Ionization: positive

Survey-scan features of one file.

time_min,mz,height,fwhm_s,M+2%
10.58,366.130,2.5e1,8,-
10.58,286.118,1.3e1,3,-
10.59,368.132,3.0e1,4,-
10.59,617.216,1.2e1,4,-
10.60,186.960,3.2e1,4,-
10.60,468.282,2.2e1,6,-
10.60,112.522,1.4e1,14,-
10.61,158.007,2.5e1,3,-
10.64,100.015,1.1e1,5,-
10.65,141.964,4.0e1,6,-
10.66,115.971,2.6e1,29,-
10.66,102.025,1.3e1,3,-
10.67,140.958,7.1e0,4,-
10.68,154.988,1.5e1,8,-
10.69,101.080,1.0e1,7,-
10.70,520.308,4.9e1,5,-
10.70,169.979,1.0e1,8,-
10.71,117.967,1.1e1,10,-
10.71,111.987,2.2e1,7,-
10.73,492.238,3.1e1,7,-
10.74,617.208,9.1e0,5,-
10.74,776.363,7.1e0,3,-
10.75,143.964,2.1e1,16,-
10.76,139.993,3.3e1,5,-
10.76,241.876,1.9e1,5,-
10.76,156.975,1.1e1,5,-
10.77,184.986,2.1e1,11,-
10.77,153.984,9.3e0,5,-
10.77,165.988,9.1e0,4,-
10.79,775.372,1.6e1,3,-
10.79,130.015,1.6e1,6,-
10.79,112.968,1.2e1,3,-
10.79,521.241,1.1e1,3,-
10.81,236.939,7.1e0,4,-
10.82,128.955,3.1e1,29,-
10.82,100.018,1.3e1,4,-
10.82,113.023,1.0e1,3,-
10.82,140.958,9.0e0,6,-
10.84,141.962,4.6e1,12,-
10.84,130.968,3.4e1,10,-
10.84,158.002,2.7e1,5,-
10.84,831.295,1.2e1,5,-
10.84,101.073,7.1e0,5,-
10.85,113.971,4.8e1,7,-
10.85,111.984,2.2e1,4,-
10.87,366.353,7.1e0,4,-
10.88,139.995,3.0e1,6,-
10.88,143.969,2.1e1,7,-
10.88,140.963,8.0e0,3,-
10.90,159.964,9.1e0,3,-
10.91,775.362,2.2e1,5,-
10.91,417.220,8.1e0,5,-
10.92,113.967,4.2e1,5,-
10.92,145.959,1.1e1,5,-
10.93,102.019,1.1e1,4,-
10.94,348.125,9.1e0,5,-
10.97,112.964,1.2e1,4,-
10.97,102.033,7.8e0,3,-
10.97,117.968,7.7e0,3,-
10.98,184.987,2.2e1,6,-
10.99,335.245,7.1e0,6,-
11.00,184.982,2.2e1,6,-
11.01,113.017,1.5e1,6,-
11.01,100.015,9.1e0,3,-
11.01,101.075,9.1e0,8,-
11.02,494.278,7.1e0,3,-
11.02,159.973,7.1e0,4,-
11.03,130.972,2.4e1,9,-
11.03,141.001,1.6e1,3,-
11.03,111.988,1.3e1,7,-
11.03,430.865,7.1e0,4,-
11.04,113.970,5.4e1,75,-
11.04,111.524,3.1e1,25,-
11.08,140.958,6.9e0,6,-
11.09,494.310,9.1e0,4,-
11.09,469.224,8.1e0,4,-
11.09,505.226,3.1e1,6,-
11.09,101.511,7.1e0,3,-
11.10,561.125,7.1e0,5,-
11.11,141.963,4.7e1,4,-
11.11,143.966,2.2e1,3,-
11.11,112.971,1.2e1,5,-
11.11,100.018,8.4e0,7,-
11.12,487.220,1.9e1,4,-
11.12,154.991,1.7e1,3,-
11.14,154.987,1.7e1,6,-
11.15,334.238,2.4e1,6,-
11.15,113.019,1.5e1,11,-
11.16,158.003,3.5e1,7,-
11.16,140.999,1.8e1,3,-
11.16,112.966,9.9e0,4,-
11.16,561.139,8.1e0,5,-
11.17,184.984,2.9e1,12,-
11.17,775.373,1.3e1,5,-
11.18,757.375,7.1e0,5,-
11.20,145.954,1.0e1,5,-
11.20,366.355,1.3e1,2,-
11.20,117.960,9.1e0,6,-
11.21,141.967,4.6e1,3,-
11.21,100.514,3.2e1,39,-
11.21,111.523,2.8e1,20,-
11.22,169.974,1.2e1,8,-
11.23,139.986,2.8e1,5,-
11.23,287.625,8.5e0,4,-
11.24,542.297,2.4e1,4,-
11.24,561.228,1.4e1,4,-
11.24,100.016,8.1e0,6,-
11.26,141.965,3.6e1,4,-
11.26,102.022,1.2e1,9,-
11.26,633.156,2.1e1,4,-
11.26,632.159,1.3e1,3,-
11.26,159.965,8.1e0,6,-
11.26,243.876,7.1e0,4,-
11.27,165.988,1.1e1,10,-
11.27,117.968,8.6e0,5,-
11.28,186.956,2.9e1,5,-
11.28,158.002,2.4e1,10,-
11.28,775.356,1.7e1,6,-
11.29,128.954,2.4e1,7,-
11.29,101.075,1.0e1,6,-
11.31,366.357,1.0e1,4,-
11.32,537.272,5.4e1,8,-
11.32,184.984,2.6e1,3,-
11.32,261.219,1.7e1,3,-
11.33,335.243,2.0e1,4,-
11.33,601.204,8.1e0,4,-
11.34,139.991,3.5e1,24,-
11.35,539.250,7.1e0,3,-
11.36,355.275,1.4e1,3,-
11.36,117.975,8.0e0,6,-
11.37,522.247,5.6e1,4,-
11.37,143.963,2.4e1,10,-
11.37,141.004,1.9e1,10,-
11.37,417.207,1.3e1,4,-
11.38,158.007,3.2e1,6,-
11.38,130.015,1.3e1,7,-
11.40,353.253,5.4e1,4,-
11.40,186.957,2.5e1,4,-
11.40,154.993,1.8e1,6,-
11.40,498.285,8.1e0,4,-
11.41,113.019,2.1e1,21,-
11.41,112.522,1.8e1,12,-
11.41,142.991,1.2e1,4,-
11.41,757.355,9.1e0,3,-
11.42,130.970,2.2e1,6,-
11.43,139.993,3.2e1,6,-
11.43,113.021,1.6e1,6,-
11.45,982.458,2.7e1,3,-
11.45,534.162,1.3e1,7,-
11.45,955.495,1.3e1,4,-
11.45,114.970,9.1e0,4,-
11.46,130.016,1.4e1,5,-
11.46,138.980,8.1e0,8,-
11.47,460.260,3.5e1,8,-
11.47,560.135,1.3e1,6,-
11.47,282.081,8.1e0,5,-
11.48,527.215,5.1e1,5,-
11.48,113.967,4.6e1,6,-
11.48,115.973,2.1e1,10,-
11.48,410.169,1.5e1,5,-
11.48,184.985,3.0e1,7,-
11.48,563.158,1.6e1,6,-
11.48,241.192,8.1e0,3,-
11.49,110.023,3.5e1,126,-
11.49,412.187,3.4e1,6,-
11.49,334.225,1.9e1,4,-
11.49,984.488,1.7e1,3,-
11.51,540.712,8.1e0,3,-
11.53,128.956,2.7e1,12,-
11.53,125.972,8.3e0,6,-
11.53,289.621,7.1e0,4,-
11.53,288.625,2.2e1,5,-
11.53,130.013,1.1e1,5,-
11.53,636.182,8.1e0,5,-
11.53,525.245,6.6e0,4,-
11.54,452.213,5.2e1,5,-
11.54,596.255,1.1e1,7,-
11.55,601.213,1.6e1,3,-
11.57,287.616,1.8e1,3,-
11.57,573.203,1.5e1,5,-
11.58,497.278,3.7e1,4,-
11.58,112.975,1.2e1,5,-
11.58,576.226,1.1e1,5,-
11.59,569.198,3.2e1,7,-
11.59,453.230,1.1e1,5,-
11.59,534.318,1.1e1,5,-
11.59,100.021,8.8e0,7,-
11.59,243.203,2.2e1,5,-
11.60,158.005,2.2e1,3,-
11.60,241.882,1.5e1,6,-
11.62,141.003,1.4e1,4,-
11.64,112.520,1.3e1,15,-
11.64,139.991,3.8e1,11,-
11.66,597.258,2.7e1,3,-
11.66,128.957,2.5e1,11,-
11.66,619.241,1.8e1,5,-
11.66,145.955,1.1e1,5,-
11.67,337.255,4.5e1,6,-
11.68,100.966,9.1e0,3,-
11.69,101.511,8.1e0,6,-
11.70,337.264,4.3e1,9,-
11.70,141.965,4.4e1,4,-
11.72,143.965,2.8e1,6,-
11.72,130.010,1.4e1,4,-
11.72,101.076,1.2e1,13,-
11.73,184.986,3.6e1,12,-
11.73,102.016,7.9e0,9,-
11.73,114.976,7.0e0,3,-
11.74,223.984,1.2e1,4,-
11.74,140.959,9.1e0,4,-
11.75,279.222,5.5e1,9,-
11.75,115.970,2.4e1,13,-
11.75,165.991,1.5e1,6,-
11.75,142.986,1.2e1,5,-
11.76,100.018,1.1e1,9,-
11.76,137.966,8.8e0,4,-
11.77,130.972,2.6e1,11,-
11.77,1102.694,1.4e1,3,-
11.77,112.520,1.3e1,3,-
11.78,145.963,1.4e1,3,-
11.79,156.988,9.6e0,3,-
11.80,454.266,3.9e1,4,-
11.80,184.981,3.3e1,3,-
11.81,139.991,4.4e1,7,-
11.81,141.000,2.0e1,9,-
11.81,112.968,1.1e1,5,-
11.81,313.891,7.8e0,5,-
11.81,182.973,2.8e1,5,-
11.81,101.013,8.1e0,4,-
11.82,113.020,1.8e1,14,-
11.83,158.005,2.6e1,8,-
11.83,165.988,1.7e1,3,-
11.83,241.881,1.6e1,7,-
11.84,169.976,9.1e0,5,-
11.85,117.969,9.1e0,4,-
11.86,489.234,5.6e1,7,-
11.86,130.012,1.4e1,6,-
11.87,184.986,3.2e1,3,-
11.87,507.248,2.9e1,5,-
11.87,223.985,1.7e1,7,-
11.87,465.235,1.0e1,5,-
11.88,128.953,2.2e1,10,-
11.89,313.889,9.1e0,3,-
11.89,159.973,7.1e0,3,-
11.90,165.992,1.0e1,4,-
11.91,184.982,4.0e1,3,-
11.92,471.227,2.4e1,6,-
11.93,101.012,9.1e0,3,-
11.95,141.003,2.4e1,7,-
11.96,158.963,5.7e1,9,-
11.96,112.966,1.0e1,9,-
11.97,117.964,1.0e1,8,-
11.98,178.983,9.1e0,3,-
11.98,114.975,7.1e0,7,-
11.99,115.970,3.3e1,23,-
11.99,112.527,1.6e1,5,-
12.01,143.963,3.4e1,20,-
12.01,113.019,2.3e1,23,-
12.01,102.017,8.1e0,4,-
12.01,101.017,7.1e0,7,-
12.02,141.967,5.7e1,6,-
12.02,101.082,1.0e1,3,-
12.03,128.954,2.0e1,8,-
12.04,186.970,4.3e1,3,-
12.04,141.963,4.3e1,13,-
12.04,401.263,2.5e1,6,-
12.04,138.966,9.1e0,3,-
12.04,169.974,8.1e0,6,-
12.05,112.968,9.0e0,3,-
12.06,357.251,2.2e1,5,-
12.06,380.308,1.2e1,4,-
12.08,100.016,1.3e1,7,-
12.10,158.963,5.1e1,14,-
12.10,140.998,2.4e1,3,-
12.10,113.022,1.7e1,6,-
12.11,149.956,7.1e0,5,-
12.12,561.262,8.1e0,4,-
12.13,337.261,1.5e1,8,-
12.13,579.253,5.8e1,7,-
12.13,184.987,3.5e1,6,-
12.13,619.232,1.3e1,7,-
12.13,161.096,8.1e0,4,-
12.14,110.023,3.3e1,35,-
12.15,518.294,3.1e1,2,-
12.15,597.264,2.5e1,6,-
12.15,182.964,2.5e1,5,-
12.17,366.362,8.1e0,4,-
12.18,100.020,1.2e1,5,-
12.19,139.992,5.0e1,21,-
12.19,117.967,1.1e1,6,-
12.19,114.018,8.1e0,7,-
12.20,158.006,2.4e1,11,-
12.20,297.133,1.4e1,3,-
12.20,140.954,1.1e1,7,-
12.20,101.076,9.1e0,6,-
12.21,153.964,8.4e0,4,-
12.22,143.967,2.9e1,4,-
12.22,115.971,2.6e1,4,-
12.22,499.301,6.4e0,3,-
12.24,111.525,3.8e1,31,-
12.25,113.023,1.8e1,7,-
12.25,245.879,1.0e1,4,-
12.25,101.071,1.0e1,4,-
12.25,101.515,9.1e0,8,-
12.25,159.972,7.1e0,3,-
12.26,141.000,2.7e1,4,-
12.26,117.965,1.2e1,8,-
12.27,139.993,5.2e1,4,-
12.27,579.268,7.1e0,3,-
12.28,182.969,3.0e1,3,-
12.29,186.975,3.1e1,5,-
12.29,110.026,2.5e1,3,-
12.29,165.992,1.3e1,3,-
12.29,156.992,1.2e1,5,-
12.30,112.521,2.2e1,23,-
12.30,128.953,2.0e1,6,-
12.30,138.979,1.0e1,3,-
12.31,158.967,4.5e1,7,-
12.31,223.985,1.7e1,6,-
12.31,109.525,7.1e0,4,-
12.32,366.351,8.1e0,5,-
12.33,145.955,1.4e1,5,-
12.33,415.218,8.1e0,5,-
12.34,139.989,5.2e1,6,-
12.34,102.019,9.9e0,3,-
12.34,101.017,9.6e0,6,-
12.35,111.523,3.8e1,8,-
12.35,100.017,1.7e1,4,-
12.35,101.011,8.1e0,4,-
12.36,184.983,4.2e1,13,-
12.36,130.968,1.2e1,11,-
12.36,159.974,9.1e0,7,-
12.36,112.964,8.1e0,10,-
12.37,115.970,2.9e1,11,-
12.37,140.958,1.0e1,4,-
12.37,114.976,7.1e0,5,-
12.38,113.970,3.5e1,13,-
12.38,335.246,1.4e1,4,-
12.38,178.991,1.0e1,5,-
12.39,111.989,9.5e0,4,-
12.41,156.994,9.1e0,4,-
12.41,354.927,8.1e0,5,-
12.41,165.986,1.8e1,5,-
12.42,158.007,2.4e1,6,-
12.43,113.966,3.3e1,5,-
12.43,143.965,3.2e1,11,-
12.43,102.018,1.1e1,6,-
12.43,113.521,7.7e0,3,-
12.45,111.985,1.0e1,3,-
12.46,145.958,1.8e1,7,-
12.46,140.961,1.4e1,5,-
12.46,100.514,4.3e1,54,-
12.46,184.982,4.2e1,4,-
12.46,243.880,1.9e1,13,-
12.46,114.022,7.1e0,4,-
12.46,159.968,6.4e0,4,-
12.47,117.965,1.5e1,7,-
12.48,158.004,1.9e1,6,-
12.48,101.016,8.1e0,7,-
12.49,140.996,2.8e1,11,-
12.50,340.350,2.3e1,6,-
12.50,101.516,9.1e0,6,-
12.51,113.969,3.7e1,19,-
12.51,524.337,3.2e1,5,-
12.51,341.916,7.1e0,2,-
12.52,289.627,1.0e1,4,-
12.53,223.989,1.7e1,6,-
12.53,130.969,1.4e1,14,-
12.53,101.076,1.2e1,5,-
12.54,128.954,1.8e1,6,-
12.54,137.970,1.7e1,6,-
12.54,169.977,8.1e0,7,-
12.55,113.020,2.6e1,18,-
12.55,130.011,1.5e1,6,-
12.56,138.987,9.7e0,6,-
12.56,108.963,7.6e0,6,-
12.57,241.882,2.1e1,4,-
12.57,279.144,1.2e1,3,-
12.57,205.074,7.1e0,5,-
12.57,195.991,6.9e0,9,-
12.58,149.027,3.9e1,5,-
12.58,159.975,9.1e0,3,-
12.58,110.524,7.1e0,4,-
12.59,158.962,3.9e1,9,-
12.60,101.018,7.1e0,3,-
12.61,301.134,3.6e1,7,-
12.61,241.876,1.4e1,4,-
12.62,223.986,1.9e1,5,-
12.63,125.968,1.6e1,9,-
12.63,163.995,7.1e0,3,-
12.63,128.957,1.5e1,5,-
12.63,101.514,9.1e0,4,-
12.63,112.967,7.1e0,3,-
12.64,186.974,3.2e1,4,-
12.64,113.973,2.5e1,7,-
12.64,156.989,1.4e1,7,-
12.65,140.958,1.2e1,8,-
12.66,141.959,2.9e1,3,-
12.66,142.993,1.5e1,4,-
12.66,151.983,7.1e0,3,-
